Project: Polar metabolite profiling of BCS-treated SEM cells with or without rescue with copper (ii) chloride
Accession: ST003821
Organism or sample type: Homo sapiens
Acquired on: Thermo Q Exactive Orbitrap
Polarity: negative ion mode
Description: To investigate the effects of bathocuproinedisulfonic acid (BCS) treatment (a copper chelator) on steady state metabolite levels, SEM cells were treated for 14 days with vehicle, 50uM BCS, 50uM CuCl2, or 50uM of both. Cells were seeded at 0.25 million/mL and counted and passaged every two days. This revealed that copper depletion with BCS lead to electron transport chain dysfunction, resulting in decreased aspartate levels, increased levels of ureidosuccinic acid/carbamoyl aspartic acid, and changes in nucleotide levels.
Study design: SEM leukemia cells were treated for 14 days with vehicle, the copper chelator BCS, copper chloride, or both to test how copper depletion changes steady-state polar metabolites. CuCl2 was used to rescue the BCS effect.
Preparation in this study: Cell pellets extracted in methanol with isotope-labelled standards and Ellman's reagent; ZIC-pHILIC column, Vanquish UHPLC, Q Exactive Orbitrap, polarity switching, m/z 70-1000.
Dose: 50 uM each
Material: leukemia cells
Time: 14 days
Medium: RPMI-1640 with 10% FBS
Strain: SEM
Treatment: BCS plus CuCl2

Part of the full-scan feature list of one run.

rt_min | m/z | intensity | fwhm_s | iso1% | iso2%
5.72 | 394.762 | 7.4e6 | 10 | - | -
5.73 | 87.885 | 3.2e7 | 12 | - | -
5.73 | 153.992 | 9.5e6 | 9 | - | -
5.73 | 88.107 | 4.5e6 | 13 | - | -
5.73 | 177.979 | 4.4e6 | 12 | - | -
5.73 | 261.974 | 3.7e6 | 6 | - | -
5.74 | 257.953 | 1.2e7 | 81 | - | -
5.74 | 395.050 | 3.8e6 | 13 | - | -
5.74 | 262.984 | 3.8e6 | 96 | - | -
5.74 | 398.800 | 2.2e6 | 9 | - | -
5.75 | 792.941 | 1.5e8 | 73 | 31 | 11
5.75 | 233.982 | 3.0e7 | 112 | 14 | -
5.75 | 227.005 | 2.1e7 | 112 | - | -
5.75 | 155.993 | 1.9e7 | 106 | - | -
5.75 | 394.746 | 4.5e6 | 4 | - | -
5.75 | 134.007 | 4.5e6 | 10 | - | -
5.75 | 259.970 | 3.7e6 | 16 | - | -
5.75 | 200.013 | 3.4e6 | 20 | - | -
5.75 | 205.974 | 3.4e6 | 12 | - | -
5.75 | 140.990 | 2.5e6 | 9 | - | -
5.75 | 307.128 | 2.1e6 | 13 | - | -
5.77 | 277.991 | 4.5e6 | 13 | - | -
5.77 | 394.939 | 2.5e7 | 115 | - | -
5.77 | 87.997 | 1.0e7 | 25 | - | -
5.77 | 154.985 | 8.8e6 | 15 | - | -
5.77 | 174.002 | 3.6e6 | 13 | - | -
5.77 | 184.023 | 2.9e6 | 6 | - | -
5.77 | 258.026 | 2.5e6 | 22 | - | -
5.77 | 236.969 | 2.1e6 | 7 | - | -
5.77 | 94.996 | 2.1e6 | 10 | - | -
5.79 | 308.981 | 5.2e7 | 109 | - | -
5.80 | 153.992 | 9.7e6 | 15 | - | -
5.80 | 257.872 | 9.7e6 | 10 | - | -
5.80 | 306.967 | 5.5e6 | 7 | - | -
5.80 | 88.107 | 3.2e6 | 13 | - | -
5.80 | 255.978 | 2.2e6 | 13 | - | -
5.82 | 391.176 | 2.0e6 | 10 | - | -
5.82 | 151.981 | 8.2e6 | 9 | - | -
5.82 | 260.969 | 4.2e6 | 16 | - | -
5.82 | 138.968 | 3.3e6 | 16 | - | -
5.82 | 229.016 | 2.2e6 | 11 | - | -
5.85 | 258.089 | 9.0e6 | 6 | - | -
5.85 | 257.867 | 7.0e6 | 12 | - | -
5.85 | 197.977 | 3.4e6 | 7 | - | -
5.85 | 226.009 | 3.0e6 | 4 | - | -
5.85 | 139.023 | 2.9e6 | 15 | - | -
5.87 | 228.013 | 1.8e7 | 107 | - | -
5.87 | 153.993 | 4.8e6 | 6 | - | -
5.87 | 207.982 | 2.9e6 | 7 | - | -
5.90 | 89.024 | 4.2e7 | 10 | - | -
5.90 | 257.875 | 2.8e6 | 7 | - | -
5.94 | 181.992 | 1.3e7 | 47 | 9 | -
5.94 | 138.002 | 8.5e6 | 47 | - | -
5.94 | 75.009 | 4.1e6 | 10 | - | -
5.94 | 379.978 | 2.1e6 | 24 | - | -
5.97 | 94.981 | 4.0e6 | 29 | - | -
6.02 | 167.005 | 4.7e6 | 34 | - | -
6.02 | 812.924 | 2.4e6 | 37 | 42 | -
6.04 | 89.024 | 2.0e7 | 23 | - | -
6.04 | 130.087 | 7.2e6 | 19 | - | -
6.04 | 380.986 | 3.2e6 | 41 | - | -
6.04 | 426.938 | 2.6e6 | 19 | - | -
6.11 | 137.105 | 4.9e6 | 18 | - | -
6.29 | 255.233 | 2.0e6 | 131 | - | -
6.36 | 760.970 | 3.8e6 | 47 | - | -
6.36 | 367.007 | 3.7e6 | 91 | - | -
6.43 | 758.971 | 1.8e7 | 49 | 35 | -
6.80 | 111.009 | 2.2e6 | 16 | - | -
6.88 | 277.009 | 4.2e6 | 31 | 13 | -
6.90 | 726.997 | 2.9e7 | 21 | 33 | -
6.90 | 111.009 | 3.4e6 | 6 | - | -
6.92 | 362.993 | 1.1e8 | 30 | 16 | -
6.92 | 275.013 | 9.5e7 | 31 | 12 | 1
6.93 | 245.015 | 8.5e6 | 23 | 10 | 4
6.93 | 217.020 | 5.6e6 | 34 | - | -
6.93 | 269.039 | 4.3e6 | 36 | - | -
6.93 | 110.991 | 2.1e6 | 30 | - | -
6.95 | 537.009 | 2.2e7 | 15 | 22 | -
6.95 | 75.009 | 2.2e6 | 4 | - | -
6.98 | 128.035 | 4.3e7 | 9 | 6 | -
6.98 | 728.995 | 9.7e6 | 7 | 36 | 33
7.00 | 364.991 | 2.8e8 | 7 | 16 | 8
7.00 | 173.009 | 1.5e8 | 9 | 7 | 1
7.00 | 147.030 | 3.3e7 | 9 | 6 | -
7.00 | 87.009 | 1.1e7 | 6 | 3 | -
7.00 | 111.009 | 1.1e7 | 6 | 6 | -
7.00 | 321.001 | 7.8e6 | 7 | 13 | 9
7.00 | 119.035 | 7.8e6 | 7 | 4 | -
7.00 | 129.019 | 6.4e6 | 10 | 4 | -
7.00 | 89.024 | 6.1e6 | 10 | - | -
7.00 | 146.046 | 5.7e6 | 9 | 5 | -
7.00 | 120.999 | 5.4e6 | 9 | - | -
7.00 | 165.997 | 3.5e6 | 9 | - | -
7.00 | 101.024 | 3.2e6 | 9 | - | -
7.00 | 203.037 | 2.6e6 | 6 | - | -
7.00 | 159.011 | 2.3e6 | 7 | - | -
7.02 | 335.062 | 3.8e6 | 10 | - | -
7.02 | 241.021 | 2.7e6 | 7 | - | -
7.02 | 274.000 | 2.3e7 | 7 | 12 | 9
7.02 | 75.009 | 1.3e7 | 6 | 2 | -
7.02 | 230.010 | 6.2e6 | 7 | 13 | 9
7.02 | 123.999 | 5.6e6 | 9 | 8 | 5
7.02 | 261.062 | 2.6e6 | 9 | 9 | -
7.02 | 229.035 | 2.2e6 | 9 | 13 | 48
7.02 | 151.040 | 2.1e6 | 4 | 14 | -
7.05 | 197.046 | 2.1e7 | 9 | 10 | -
7.05 | 161.009 | 7.4e6 | 9 | 6 | -
7.05 | 179.035 | 5.8e6 | 9 | 10 | -
7.05 | 223.025 | 5.0e6 | 7 | 14 | -
7.05 | 99.009 | 2.8e6 | 9 | - | -
7.07 | 241.035 | 1.7e7 | 7 | 13 | 2
7.07 | 351.012 | 8.4e6 | 81 | 14 | 8
7.07 | 483.078 | 5.5e6 | 6 | 20 | 5
7.07 | 126.905 | 2.7e6 | 7 | - | -
7.07 | 191.020 | 2.2e6 | 15 | - | -
7.07 | 337.012 | 2.1e6 | 58 | - | -
7.10 | 233.030 | 2.4e6 | 9 | 9 | -
7.12 | 116.072 | 2.3e6 | 12 | - | -
7.15 | 122.086 | 2.7e6 | 12 | - | -
7.22 | 335.017 | 2.1e7 | 59 | 14 | -
7.22 | 305.052 | 5.9e6 | 11 | 15 | 2
7.22 | 593.960 | 3.8e6 | 10 | 27 | 17
7.25 | 114.056 | 9.0e6 | 7 | - | -
7.27 | 167.005 | 6.6e6 | 58 | - | -
7.29 | 333.019 | 9.5e6 | 14 | 15 | -
7.29 | 289.029 | 4.5e6 | 14 | 14 | 5
7.29 | 242.028 | 2.9e6 | 14 | 17 | 5
7.29 | 123.015 | 2.2e6 | 59 | - | -
7.34 | 124.988 | 2.8e6 | 25 | - | -
7.37 | 105.019 | 4.1e7 | 15 | 4 | 1
7.39 | 219.032 | 2.4e7 | 15 | - | -
7.39 | 218.036 | 6.2e6 | 16 | - | -
7.39 | 790.943 | 3.6e6 | 6 | 32 | 21
7.39 | 258.985 | 2.2e6 | 4 | - | -
7.42 | 233.048 | 7.1e6 | 13 | 8 | -
7.42 | 119.035 | 6.1e6 | 18 | 4 | -
7.44 | 127.004 | 1.6e7 | 21 | 6 | -
7.44 | 75.009 | 7.7e6 | 12 | - | -
7.44 | 94.981 | 7.2e6 | 30 | - | -
7.47 | 170.994 | 1.3e7 | 21 | 6 | 2
7.52 | 364.991 | 2.2e7 | 3 | 15 | 8
7.52 | 257.981 | 1.6e7 | 3 | - | -
7.52 | 362.993 | 5.7e6 | 3 | 13 | -
7.52 | 275.013 | 3.5e6 | 3 | 12 | -
7.52 | 274.000 | 2.5e6 | 3 | - | -
7.52 | 350.976 | 2.1e6 | 3 | 15 | -
7.57 | 190.094 | 5.5e6 | 13 | - | -
7.57 | 180.067 | 3.5e6 | 12 | 9 | -
7.69 | 75.009 | 7.1e6 | 24 | - | -
7.94 | 130.015 | 2.6e6 | 21 | - | -
7.99 | 273.062 | 2.7e6 | 15 | 13 | -
8.01 | 133.014 | 4.0e6 | 22 | - | -
8.03 | 335.043 | 6.6e7 | 10 | 12 | 3
8.03 | 334.047 | 1.6e7 | 10 | - | -
8.04 | 291.053 | 2.2e6 | 6 | 8 | -
8.06 | 327.057 | 6.3e6 | 9 | 13 | -
8.06 | 337.059 | 6.4e7 | 9 | 11 | -
8.06 | 336.062 | 1.6e7 | 6 | - | -
8.08 | 328.014 | 3.1e6 | 9 | 15 | 5
8.09 | 329.073 | 8.9e6 | 10 | 11 | -
8.11 | 163.025 | 1.6e8 | 22 | 5 | 2
8.11 | 339.074 | 6.6e7 | 8 | 11 | 3
8.11 | 103.004 | 3.6e7 | 21 | 3 | 1
8.11 | 338.078 | 1.6e7 | 8 | - | -
8.14 | 165.040 | 6.0e8 | 13 | 6 | 1
8.14 | 331.089 | 5.6e6 | 9 | 14 | -
8.14 | 147.030 | 3.4e6 | 18 | - | -
8.16 | 75.009 | 7.9e6 | 40 | - | -
8.18 | 135.030 | 5.3e8 | 12 | 0 | 1
8.18 | 136.033 | 2.4e7 | 12 | - | -
8.18 | 96.970 | 1.0e7 | 16 | - | -
8.18 | 117.019 | 2.6e6 | 13 | - | -
8.21 | 309.064 | 9.3e7 | 13 | 10 | 2
8.21 | 308.067 | 2.3e7 | 13 | - | -
8.21 | 271.067 | 4.8e6 | 8 | 7 | -
8.21 | 245.043 | 4.6e6 | 10 | 9 | -
8.23 | 279.053 | 1.7e8 | 9 | 10 | 2
8.23 | 278.057 | 4.4e7 | 9 | - | -
8.23 | 135.024 | 4.0e6 | 10 | - | -
8.23 | 165.034 | 2.5e6 | 9 | - | -
8.23 | 299.062 | 2.1e6 | 13 | - | -
8.26 | 380.986 | 2.4e6 | 9 | 19 | 5
8.28 | 307.048 | 4.0e7 | 16 | 9 | -
8.28 | 306.052 | 9.5e6 | 16 | - | -
8.28 | 229.035 | 2.4e6 | 7 | 9 | -
8.28 | 316.991 | 2.1e6 | 7 | - | -
8.30 | 320.998 | 1.1e7 | 8 | 9 | 10
8.30 | 239.004 | 3.0e6 | 6 | 4 | -
8.31 | 197.987 | 1.6e7 | 12 | 8 | 5
8.31 | 101.024 | 6.1e6 | 6 | 5 | -
8.31 | 133.014 | 5.5e6 | 7 | - | -
8.31 | 269.014 | 2.5e6 | 7 | 6 | -
8.31 | 235.046 | 2.4e6 | 10 | 11 | -
8.33 | 279.071 | 3.2e6 | 11 | 13 | 3
8.33 | 129.019 | 4.5e7 | 7 | 5 | 1
8.33 | 190.036 | 3.1e7 | 9 | 5 | 1
8.33 | 96.970 | 1.2e7 | 12 | - | -
8.33 | 293.052 | 5.3e6 | 9 | 11 | -
8.33 | 98.967 | 4.6e6 | 25 | - | -
8.33 | 145.014 | 3.6e6 | 10 | - | -
